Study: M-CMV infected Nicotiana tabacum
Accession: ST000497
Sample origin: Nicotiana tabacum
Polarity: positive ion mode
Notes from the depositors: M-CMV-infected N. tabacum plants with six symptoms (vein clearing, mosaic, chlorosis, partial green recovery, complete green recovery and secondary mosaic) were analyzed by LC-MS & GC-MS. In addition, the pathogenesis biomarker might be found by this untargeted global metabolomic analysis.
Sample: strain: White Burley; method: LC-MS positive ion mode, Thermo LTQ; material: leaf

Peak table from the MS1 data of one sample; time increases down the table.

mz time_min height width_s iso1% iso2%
351.5 5.62 1.4e4 4 - -
831.9 5.62 1.3e4 3 - -
512.7 5.62 1.2e4 4 - -
429.5 5.62 1.1e4 9 - -
193.1 5.62 9.2e3 5 - -
681.7 5.62 9.1e3 4 - -
496.6 5.63 4.3e4 3 - -
292.2 5.63 4.2e4 2 32 -
380.3 5.63 3.4e4 5 - -
985.7 5.63 2.6e4 5 56 -
424.5 5.63 2.6e4 2 - -
867.9 5.63 2.1e4 5 - -
297.3 5.63 1.8e4 4 - -
372.4 5.63 1.6e4 3 - -
341.5 5.63 1.4e4 8 - -
347.3 5.63 1.2e4 11 - -
694.9 5.63 1.2e4 5 - -
291.4 5.63 1.1e4 5 - -
748.9 5.63 1.1e4 3 - -
807.7 5.63 1.1e4 5 - -
461.9 5.63 1.0e4 5 - -
658.6 5.63 9.5e3 3 - -
373.4 5.63 9.0e3 4 - -
746.6 5.63 9.0e3 4 - -
216.2 5.63 8.9e3 10 - -
379.1 5.63 8.7e3 4 - -
336.2 5.64 3.0e4 3 - -
991.9 5.64 1.7e4 4 52 -
975.6 5.64 2.7e4 11 - -
775.9 5.64 1.8e4 4 - -
330.0 5.64 1.6e4 3 - -
883.5 5.64 1.5e4 2 - -
791.9 5.64 1.4e4 5 - -
368.6 5.64 1.2e4 12 - -
774.9 5.64 1.1e4 5 - -
980.9 5.64 1.1e4 2 - -
427.4 5.65 2.5e4 3 38 -
731.6 5.65 2.5e4 3 - -
911.8 5.66 5.3e4 3 - -
270.5 5.66 2.2e4 2 - -
449.6 5.66 1.8e4 4 48 -
743.7 5.66 1.2e4 4 - -
355.5 5.66 9.7e3 10 - -
938.1 5.67 1.5e4 7 - -
624.1 5.67 9.5e3 5 - -
759.0 5.67 9.2e3 6 - -
697.6 5.67 4.7e4 8 - -
818.9 5.67 3.2e4 6 - -
394.4 5.67 1.2e4 5 - -
813.7 5.68 3.8e4 9 - -
842.8 5.68 2.5e4 2 - -
827.1 5.68 2.2e4 5 - -
350.5 5.68 1.6e4 5 - -
822.8 5.68 1.6e4 3 - -
983.9 5.68 1.5e4 3 - -
919.9 5.68 9.8e3 1 - -
412.4 5.69 2.1e4 2 - -
368.6 5.69 1.7e4 6 - -
980.6 5.69 1.7e4 3 88 -
645.7 5.69 1.5e4 5 - -
708.2 5.69 1.2e4 5 - -
133.0 5.69 1.0e4 3 - -
971.1 5.69 1.0e4 8 - -
844.8 5.69 9.9e3 10 - -
881.9 5.70 4.8e4 23 - -
917.9 5.70 4.4e4 9 - -
927.8 5.70 2.2e4 12 - -
794.6 5.70 2.1e4 3 - -
330.2 5.70 1.9e4 2 - -
647.6 5.70 1.7e4 2 - -
646.7 5.70 1.3e4 7 - -
896.9 5.70 1.2e4 8 - -
663.6 5.70 1.1e4 4 - -
324.5 5.70 1.0e4 8 - -
271.4 5.71 4.9e4 4 32 -
300.4 5.71 3.7e4 2 - -
381.4 5.71 2.1e4 2 - -
787.8 5.71 2.1e4 3 - -
785.7 5.71 1.8e4 6 69 -
322.5 5.71 1.7e4 2 - -
965.8 5.71 1.4e4 5 - -
791.9 5.71 1.3e4 8 - -
996.2 5.71 1.2e4 3 - -
969.6 5.71 9.7e3 9 - -
233.3 5.71 9.6e3 5 - -
672.7 5.71 5.4e4 1 - -
702.6 5.71 3.9e4 9 - -
863.6 5.71 3.7e4 8 77 -
651.9 5.71 2.7e4 3 55 -
891.6 5.71 2.4e4 4 - -
601.7 5.71 2.4e4 2 63 -
957.8 5.71 2.2e4 4 - -
600.8 5.71 1.9e4 8 - -
979.8 5.71 1.9e4 13 - -
122.9 5.71 1.8e4 6 - -
730.3 5.71 1.8e4 10 - -
679.0 5.71 1.8e4 7 - -
669.8 5.71 1.7e4 10 - -
966.1 5.71 1.5e4 6 - -
819.9 5.71 1.5e4 5 - -
765.6 5.71 1.5e4 3 - -
941.8 5.71 1.3e4 3 - -
970.7 5.71 1.3e4 10 84 -
737.0 5.71 1.2e4 3 - -
711.0 5.71 1.2e4 4 - -
843.8 5.71 1.2e4 8 - -
609.9 5.71 1.1e4 3 - -
664.7 5.71 1.1e4 5 - -
945.8 5.71 9.4e3 5 - -
329.4 5.71 8.8e3 5 - -
734.8 5.71 8.5e3 3 - -
601.5 5.72 5.0e4 4 30 -
907.8 5.72 4.6e4 19 77 -
885.8 5.72 4.5e4 14 - -
829.8 5.72 4.3e4 4 51 -
825.9 5.72 3.0e4 5 - -
982.0 5.72 2.6e4 3 - -
926.8 5.72 2.6e4 11 - -
900.1 5.72 2.6e4 2 - -
916.9 5.72 2.5e4 5 - -
867.9 5.72 2.5e4 5 - -
341.4 5.72 1.9e4 2 - -
898.8 5.72 1.9e4 7 - -
946.3 5.72 1.8e4 5 - -
821.9 5.72 1.8e4 5 - -
989.9 5.72 1.8e4 5 - -
983.4 5.72 1.7e4 6 - -
122.3 5.72 1.7e4 8 - -
623.5 5.72 1.2e4 2 58 -
749.8 5.72 1.1e4 5 - -
600.3 5.72 1.1e4 6 - -
968.0 5.72 1.1e4 5 - -
294.6 5.72 1.1e4 3 - -
604.9 5.72 9.9e3 8 - -
325.6 5.72 9.5e3 5 - -
812.6 5.73 4.2e4 11 - -
290.4 5.73 3.3e4 2 - -
892.9 5.73 2.1e4 12 - -
357.5 5.73 1.9e4 4 27 -
884.7 5.73 1.8e4 8 - -
946.7 5.73 1.7e4 6 - -
839.9 5.73 1.6e4 3 - -
766.1 5.73 1.6e4 6 - -
921.9 5.73 1.4e4 15 93 -
709.8 5.73 1.1e4 15 - -
568.2 5.74 2.7e4 3 - -
569.3 5.74 1.7e4 1 - -
740.5 5.74 1.5e4 3 - -
987.9 5.74 1.3e4 8 - -
832.2 5.74 4.8e4 5 82 -
862.7 5.74 4.8e4 9 - -
877.9 5.74 3.6e4 14 - -
916.0 5.74 2.6e4 9 - -
745.8 5.74 2.6e4 4 54 25
975.1 5.74 2.1e4 3 78 -
826.8 5.74 1.8e4 5 - -
722.9 5.74 1.7e4 11 66 -
603.8 5.74 1.6e4 8 - -
448.3 5.74 1.5e4 2 - -
234.2 5.74 1.4e4 17 - -
682.6 5.74 1.4e4 7 - -
598.6 5.74 1.3e4 8 - -
768.0 5.74 1.0e4 5 - -
761.7 5.74 8.5e3 6 - -
696.5 5.75 3.7e4 6 - -
860.6 5.75 3.0e4 8 86 -
918.9 5.75 2.7e4 7 - -
981.5 5.75 2.3e4 6 68 -
812.0 5.75 2.0e4 4 - -
986.1 5.75 2.0e4 8 70 -
295.1 5.75 1.9e4 9 - -
980.4 5.75 1.9e4 6 - -
667.7 5.75 1.6e4 4 - -
200.5 5.75 1.6e4 4 - -
623.0 5.75 1.2e4 3 - -
124.0 5.75 1.1e4 6 - -
990.8 5.75 1.1e4 6 - -
965.3 5.75 1.0e4 2 - -
958.3 5.76 2.5e4 3 - -
908.6 5.76 2.2e4 4 - -
996.0 5.76 1.6e4 3 - -
796.8 5.76 1.6e4 7 - -
943.1 5.76 1.2e4 2 - -
931.8 5.77 3.3e4 15 - -
282.4 5.77 3.1e4 2 32 22
629.9 5.77 2.7e4 5 - -
865.4 5.77 2.2e4 5 - -
944.9 5.77 1.9e4 4 - -
95.6 5.77 1.8e4 4 - -
947.7 5.77 1.7e4 6 - -
998.1 5.77 1.4e4 6 - -
597.6 5.77 1.2e4 2 - -
920.9 5.77 1.1e4 6 - -
766.7 5.77 1.1e4 8 - -
790.8 5.77 1.1e4 4 - -
551.5 5.77 1.1e4 4 - -
743.6 5.77 1.0e4 3 - -
741.5 5.77 9.7e3 8 - -
974.6 5.77 9.7e3 4 - -
195.1 5.77 9.4e3 7 - -
